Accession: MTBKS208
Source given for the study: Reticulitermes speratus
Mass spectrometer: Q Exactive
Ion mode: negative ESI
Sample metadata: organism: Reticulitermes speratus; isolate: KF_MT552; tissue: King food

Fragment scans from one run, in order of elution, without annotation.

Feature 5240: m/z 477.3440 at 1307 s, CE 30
m/z:
91.578; 91.573; 429.600; 328.794; 275.562; 101.612; 136.353; 84.114; 123.243; 69.798; 71.204; 57.299; 51.941; 71.556; 67.772; 56.736; 59.347; 51.557
rel. int.:
100; 89; 60; 60; 53; 53; 49; 46; 46; 45; 45; 45; 44; 43; 43; 39; 37; 36

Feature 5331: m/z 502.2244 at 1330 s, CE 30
m/z:
190.964; 341.215; 385.205; 283.264; 502.224; 429.195; 103.919; 146.974; 104.927; 371.190; 222.953; 386.208; 342.219; 430.197; 284.268; 123.945; 87.924; 383.225
rel. int.:
100; 71; 61; 57; 47; 44; 36; 31; 21; 18; 15; 14; 12; 11; 9; 9; 6; 5

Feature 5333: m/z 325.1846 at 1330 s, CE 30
m/z:
325.184; 183.010; 174.955; 279.857; 145.940; 226.183; 309.968; 149.024; 54.051; 64.033; 222.850; 63.963
rel. int.:
100; 7; 7; 6; 6; 6; 5; 5; 5; 5; 5; 4

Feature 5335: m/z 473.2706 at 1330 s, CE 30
m/z:
473.271; 188.997; 145.007; 101.017; 443.260; 261.074; 85.074; 395.239; 156.864; 87.012; 129.160; 301.104; 54.063; 61.922
rel. int.:
100; 77; 43; 8; 6; 5; 5; 5; 5; 5; 4; 4; 4; 4

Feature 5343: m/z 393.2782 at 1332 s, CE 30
m/z:
91.575; 110.746; 125.178; 330.313; 61.987; 65.763; 129.730; 70.234; 60.246; 57.439; 53.532; 54.959
rel. int.:
100; 31; 24; 24; 23; 23; 22; 22; 18; 18; 17; 17

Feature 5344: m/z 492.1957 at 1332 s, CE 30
m/z:
375.175; 180.935; 419.165; 376.178; 492.198; 165.935; 409.019; 178.918; 109.849; 360.953; 75.062; 61.987; 81.061
rel. int.:
100; 75; 49; 28; 21; 21; 20; 19; 18; 18; 18; 17; 16

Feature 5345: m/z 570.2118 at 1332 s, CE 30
m/z:
502.228; 190.964; 341.214; 385.207; 509.469; 531.957; 487.478; 79.086; 102.910; 72.894; 56.076
rel. int.:
100; 96; 43; 35; 29; 26; 25; 21; 21; 18; 17

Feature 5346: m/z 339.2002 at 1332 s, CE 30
m/z:
339.200; 146.937; 214.106; 120.921; 69.029
rel. int.:
100; 13; 6; 5; 5

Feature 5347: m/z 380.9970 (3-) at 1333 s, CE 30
m/z:
91.574; 360.986; 380.997; 1114.089; 114.872; 760.930; 180.402; 151.921; 91.579; 219.213; 145.008; 108.183; 91.961; 112.315
rel. int.:
100; 52; 47; 42; 41; 40; 40; 38; 37; 36; 35; 33; 33; 32

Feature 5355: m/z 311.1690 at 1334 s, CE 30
m/z:
311.169; 174.955; 158.977; 179.142; 215.152; 149.127
rel. int.:
100; 7; 7; 5; 5; 5

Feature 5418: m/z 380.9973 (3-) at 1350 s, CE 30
m/z:
91.573; 91.579; 180.988; 360.987; 946.046; 1142.409; 881.766; 117.920; 230.986; 1011.949; 538.914; 552.883
rel. int.:
100; 79; 55; 48; 46; 45; 42; 41; 41; 41; 36; 34

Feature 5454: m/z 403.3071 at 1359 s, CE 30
m/z:
368.026; 172.943; 215.212; 227.243; 54.054
rel. int.:
100; 93; 88; 85; 67

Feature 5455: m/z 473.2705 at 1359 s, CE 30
m/z:
473.270; 188.997; 145.008; 435.769; 385.262; 83.941
rel. int.:
100; 86; 48; 8; 7; 7

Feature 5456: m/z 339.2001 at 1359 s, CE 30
m/z:
339.200; 146.938; 102.948; 183.012; 225.144; 71.059; 52.940
rel. int.:
100; 7; 7; 7; 7; 5; 5

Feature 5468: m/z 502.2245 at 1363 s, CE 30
m/z:
190.963; 283.263; 341.215; 385.204; 429.194; 103.919; 371.188; 502.220; 342.217; 386.208; 146.974; 104.927; 217.921; 387.344; 207.898; 123.052; 83.979
rel. int.:
100; 98; 90; 67; 47; 41; 34; 28; 26; 23; 21; 20; 15; 14; 13; 13; 12

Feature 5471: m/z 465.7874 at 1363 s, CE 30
m/z:
338.957; 104.063; 157.099; 71.007; 57.938
rel. int.:
100; 89; 88; 73; 68

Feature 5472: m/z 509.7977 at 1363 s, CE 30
m/z:
173.925; 365.695; 474.460; 439.341; 112.088; 272.711; 74.081
rel. int.:
100; 95; 89; 86; 83; 83; 75

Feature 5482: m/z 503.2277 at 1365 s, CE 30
m/z:
283.264; 341.215; 190.965; 103.919; 146.937; 342.219; 385.204; 146.974; 284.267; 104.926; 429.192; 371.189; 386.207; 102.948; 372.192; 130.942; 473.030; 118.943
rel. int.:
100; 67; 56; 48; 45; 35; 33; 30; 30; 27; 24; 23; 23; 18; 14; 12; 11; 11

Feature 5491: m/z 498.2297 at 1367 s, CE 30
m/z:
146.937; 185.962; 102.947; 99.924; 283.264; 115.919; 118.942; 116.927; 302.241; 174.877; 311.247; 490.597; 135.933; 87.924; 386.998; 130.128; 277.906; 241.228
rel. int.:
100; 86; 78; 72; 44; 42; 22; 21; 15; 15; 13; 13; 13; 12; 12; 12; 11; 11

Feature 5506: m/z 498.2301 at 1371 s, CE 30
m/z:
185.962; 99.924; 283.264; 146.937; 440.487; 120.095
rel. int.:
100; 71; 65; 49; 36; 32

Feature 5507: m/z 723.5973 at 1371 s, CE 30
m/z:
283.264; 284.266; 378.077; 250.783; 117.859
rel. int.:
100; 18; 4; 4; 3

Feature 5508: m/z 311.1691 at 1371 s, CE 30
m/z:
311.169; 174.955; 119.972; 79.102; 57.032; 52.983
rel. int.:
100; 8; 4; 4; 4; 3

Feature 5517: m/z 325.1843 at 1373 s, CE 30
m/z:
325.184; 174.955; 65.933; 232.915; 52.905
rel. int.:
100; 9; 5; 5; 4

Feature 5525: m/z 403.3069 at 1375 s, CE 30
m/z:
91.576; 378.921; 82.182; 153.819; 136.582; 107.868; 72.783; 59.759; 54.641
rel. int.:
100; 52; 50; 48; 46; 44; 43; 42; 39

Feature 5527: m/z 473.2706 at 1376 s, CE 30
m/z:
188.998; 473.271; 145.007; 101.017; 443.260; 392.256; 161.900; 216.186; 65.892; 55.989; 60.024
rel. int.:
100; 94; 62; 13; 10; 9; 8; 8; 7; 7; 6

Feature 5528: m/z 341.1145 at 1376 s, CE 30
m/z:
91.577; 313.055; 249.066; 91.039; 160.289; 164.526; 86.417; 59.138; 79.557; 58.400
rel. int.:
100; 75; 45; 42; 31; 29; 27; 26; 26; 24

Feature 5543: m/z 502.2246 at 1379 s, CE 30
m/z:
190.964; 341.216; 283.264; 385.203; 146.973; 202.158; 103.008; 271.337; 73.924; 203.797
rel. int.:
100; 87; 55; 51; 40; 36; 34; 33; 33; 31

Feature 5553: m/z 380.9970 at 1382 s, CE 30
m/z:
91.576; 195.358; 207.905; 129.255; 206.644; 89.829; 79.397; 74.749; 54.471; 53.770; 51.627; 60.337; 51.255
rel. int.:
100; 31; 28; 26; 24; 23; 23; 22; 21; 21; 21; 19; 19

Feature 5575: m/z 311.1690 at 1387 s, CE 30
m/z:
311.169; 183.011; 174.955; 91.577; 91.572; 74.448; 51.363; 73.672; 71.626
rel. int.:
100; 12; 10; 9; 6; 4; 4; 4; 4

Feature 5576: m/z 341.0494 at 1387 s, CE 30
m/z:
313.055; 295.043; 251.053; 267.048; 223.058; 90.932; 249.069; 103.918; 177.225; 202.019; 66.989
rel. int.:
100; 54; 46; 38; 32; 22; 21; 18; 17; 15; 14

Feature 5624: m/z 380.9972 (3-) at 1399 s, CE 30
m/z:
91.577; 380.995; 130.991; 958.312; 154.307; 91.571; 330.295; 179.762; 216.029; 146.548; 180.989; 97.304; 248.049; 116.189; 87.727
rel. int.:
100; 55; 44; 41; 40; 39; 38; 35; 35; 34; 33; 31; 31; 31; 29

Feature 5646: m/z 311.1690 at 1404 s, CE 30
m/z:
311.169; 183.011; 298.814; 146.960; 265.100; 99.007
rel. int.:
100; 10; 5; 5; 5; 4

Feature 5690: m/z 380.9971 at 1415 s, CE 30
m/z:
305.776; 346.300; 375.415; 88.013
rel. int.:
100; 98; 94; 87

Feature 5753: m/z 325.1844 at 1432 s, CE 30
m/z:
325.184; 279.854; 183.012; 174.955; 264.122
rel. int.:
100; 9; 7; 6; 5

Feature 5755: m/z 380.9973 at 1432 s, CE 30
m/z:
91.575; 174.955; 94.234; 72.854; 362.709; 145.353; 164.416; 191.418; 103.919; 61.651; 66.234
rel. int.:
100; 52; 40; 30; 29; 29; 29; 29; 28; 25; 23

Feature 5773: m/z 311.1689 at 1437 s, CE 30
m/z:
311.169; 183.011; 174.955; 158.978; 96.996
rel. int.:
100; 11; 8; 6; 4

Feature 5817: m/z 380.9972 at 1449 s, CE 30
m/z:
130.991; 354.148; 125.058; 72.946; 55.021
rel. int.:
100; 92; 72; 65; 59

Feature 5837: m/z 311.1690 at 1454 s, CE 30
m/z:
311.169; 183.011; 174.956; 89.903
rel. int.:
100; 10; 6; 3

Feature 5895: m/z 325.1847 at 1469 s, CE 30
m/z:
325.184; 279.856; 210.949; 146.961; 136.923; 292.703; 122.013; 84.950
rel. int.:
100; 10; 8; 5; 5; 4; 4; 4

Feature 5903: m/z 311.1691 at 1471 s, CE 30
m/z:
311.169; 174.955; 183.012; 103.919; 297.827; 130.982; 194.005; 150.921; 116.953; 51.968; 50.075
rel. int.:
100; 13; 9; 4; 4; 4; 4; 4; 4; 3; 3

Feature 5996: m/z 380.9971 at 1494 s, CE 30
m/z:
128.076; 137.061; 193.882; 99.924; 134.171; 97.925
rel. int.:
100; 93; 92; 88; 84; 81

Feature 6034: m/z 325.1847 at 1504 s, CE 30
m/z:
325.184; 279.857; 183.011; 183.911; 308.312; 197.127; 263.088; 53.987
rel. int.:
100; 13; 8; 6; 4; 4; 4; 3

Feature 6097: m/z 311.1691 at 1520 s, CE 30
m/z:
311.169; 174.954; 183.011; 158.977; 199.870; 137.037; 143.838; 53.950
rel. int.:
100; 8; 8; 6; 5; 4; 4; 3

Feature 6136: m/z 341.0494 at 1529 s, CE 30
m/z:
313.054; 295.043; 267.048; 251.054; 223.060; 207.065; 268.187; 259.229; 239.054; 78.102; 65.956
rel. int.:
100; 38; 37; 35; 23; 19; 14; 14; 12; 10; 9

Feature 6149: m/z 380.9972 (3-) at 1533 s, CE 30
m/z:
91.577; 761.493; 84.006; 349.791; 445.672; 722.880; 530.421; 94.359; 545.997; 174.956; 136.295; 130.992; 142.662; 548.760; 216.993; 189.917; 200.691; 87.904
rel. int.:
100; 44; 43; 41; 40; 40; 39; 39; 38; 37; 35; 35; 35; 35; 34; 31; 31; 31

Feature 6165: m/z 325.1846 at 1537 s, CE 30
m/z:
325.184; 279.856; 183.011; 261.891; 256.952; 86.958
rel. int.:
100; 13; 7; 6; 5; 4

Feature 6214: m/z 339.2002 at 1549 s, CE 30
m/z:
339.200; 183.011; 159.103; 102.948; 234.916
rel. int.:
100; 13; 7; 6; 6

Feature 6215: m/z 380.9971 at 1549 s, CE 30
m/z:
91.577; 130.991; 180.989; 179.640; 56.808; 54.013; 53.542; 56.199; 50.864
rel. int.:
100; 37; 36; 33; 29; 27; 26; 25; 23

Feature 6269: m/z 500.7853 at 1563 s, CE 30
m/z:
318.151; 251.755; 384.701; 464.304; 430.087
rel. int.:
100; 75; 72; 72; 65

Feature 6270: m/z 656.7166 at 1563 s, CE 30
m/z:
353.196; 318.788; 160.829; 313.233; 75.000
rel. int.:
100; 93; 77; 76; 68

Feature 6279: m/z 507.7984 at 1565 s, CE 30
m/z:
91.572; 91.579; 128.412; 159.489; 84.224; 62.878; 63.005; 60.157
rel. int.:
100; 66; 33; 33; 33; 31; 28; 28

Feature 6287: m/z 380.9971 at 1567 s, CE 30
m/z:
230.984; 65.014; 57.977; 75.030
rel. int.:
100; 75; 72; 67

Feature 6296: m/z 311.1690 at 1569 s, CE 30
m/z:
311.169; 174.955; 183.011; 198.915; 103.919; 168.993; 250.202; 136.907
rel. int.:
100; 9; 8; 4; 4; 4; 4; 4

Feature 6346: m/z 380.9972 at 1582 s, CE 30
m/z:
91.576; 117.908; 168.377; 174.955; 195.461; 311.410; 76.377; 121.165; 59.822
rel. int.:
100; 46; 45; 41; 40; 37; 34; 32; 32

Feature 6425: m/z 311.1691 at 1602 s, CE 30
m/z:
311.169; 183.011; 174.955; 148.872; 225.849; 100.856
rel. int.:
100; 11; 8; 4; 4; 3

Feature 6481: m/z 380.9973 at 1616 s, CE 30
m/z:
91.572; 91.577; 230.986; 174.954; 159.367; 76.877; 103.198; 81.498; 73.127; 64.255; 51.677; 54.460; 50.858
rel. int.:
100; 100; 93; 57; 56; 54; 50; 50; 47; 47; 43; 42; 41

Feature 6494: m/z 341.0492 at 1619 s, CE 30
m/z:
313.053; 295.044; 267.048; 251.053; 223.057; 225.002; 90.932; 91.039; 61.991
rel. int.:
100; 54; 49; 39; 26; 19; 18; 18; 12

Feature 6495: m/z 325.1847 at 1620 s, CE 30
m/z:
325.184; 279.856; 183.011; 146.959; 212.878; 139.954; 115.919; 145.941; 63.086; 51.019
rel. int.:
100; 18; 11; 7; 7; 5; 5; 4; 4; 4

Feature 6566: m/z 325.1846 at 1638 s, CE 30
m/z:
325.184; 279.857; 183.011; 147.879; 294.090; 311.186; 300.200; 78.889; 78.954
rel. int.:
100; 18; 6; 4; 4; 4; 4; 4; 4

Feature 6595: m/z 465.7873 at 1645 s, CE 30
m/z:
91.575; 413.336; 267.999; 177.524; 103.669; 54.754; 146.323; 55.499
rel. int.:
100; 30; 28; 23; 21; 21; 19; 19

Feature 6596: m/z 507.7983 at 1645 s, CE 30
m/z:
91.575; 294.482; 161.679; 483.857; 110.535; 225.894; 73.767; 74.610
rel. int.:
100; 26; 24; 23; 23; 23; 20; 19

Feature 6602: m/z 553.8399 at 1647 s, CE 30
m/z:
418.761; 170.190; 274.762; 419.681; 375.117; 106.886; 116.013; 61.029; 70.924
rel. int.:
100; 91; 89; 87; 83; 78; 70; 69; 66

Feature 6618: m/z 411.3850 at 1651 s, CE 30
m/z:
411.385; 224.798; 275.971; 354.916; 351.767; 205.886; 65.052
rel. int.:
100; 6; 5; 5; 5; 4; 4

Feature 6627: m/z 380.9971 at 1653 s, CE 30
m/z:
91.577; 122.893; 95.463; 144.906; 106.526; 78.146; 136.799; 118.965; 64.353; 52.838; 60.272
rel. int.:
100; 40; 38; 33; 31; 30; 30; 30; 28; 27; 25

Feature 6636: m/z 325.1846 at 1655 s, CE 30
m/z:
325.184; 279.857; 183.011; 278.937; 181.898; 68.087
rel. int.:
100; 13; 10; 5; 4; 4

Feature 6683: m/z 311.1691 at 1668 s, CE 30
m/z:
311.169; 183.011; 174.955; 103.919; 130.983; 124.831; 81.921; 67.084; 119.991
rel. int.:
100; 10; 10; 5; 4; 4; 3; 3; 3

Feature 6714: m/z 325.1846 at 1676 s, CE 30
m/z:
325.184; 279.856; 183.011; 165.900; 250.784; 287.257
rel. int.:
100; 11; 10; 5; 4; 4

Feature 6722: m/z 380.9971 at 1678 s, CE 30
m/z:
174.954; 180.989; 103.919; 287.301; 102.981; 222.882; 89.063; 51.002
rel. int.:
100; 91; 88; 77; 71; 65; 59; 49

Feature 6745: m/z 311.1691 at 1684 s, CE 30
m/z:
311.168; 183.011; 174.955; 130.982; 255.013; 119.856; 224.220; 103.918
rel. int.:
100; 9; 5; 5; 4; 4; 4; 3

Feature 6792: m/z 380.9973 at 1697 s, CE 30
m/z:
230.987; 174.954; 288.336; 119.049; 107.144
rel. int.:
100; 76; 56; 52; 51

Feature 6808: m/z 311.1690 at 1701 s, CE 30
m/z:
311.169; 174.955; 183.012; 248.971
rel. int.:
100; 11; 6; 4

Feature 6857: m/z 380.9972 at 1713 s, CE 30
m/z:
241.115; 356.726; 298.750; 371.342; 230.986; 91.098; 186.029
rel. int.:
100; 96; 96; 94; 93; 88; 82

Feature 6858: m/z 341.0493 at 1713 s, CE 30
m/z:
313.054; 295.043; 267.049; 251.054; 223.058; 91.039; 239.055; 270.026; 181.894; 90.931; 175.052; 138.085
rel. int.:
100; 48; 47; 42; 34; 27; 18; 17; 13; 12; 11; 11

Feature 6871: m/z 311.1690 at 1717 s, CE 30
m/z:
311.169; 183.011; 167.076; 158.976; 140.863; 141.094; 70.044
rel. int.:
100; 7; 4; 4; 3; 3; 3
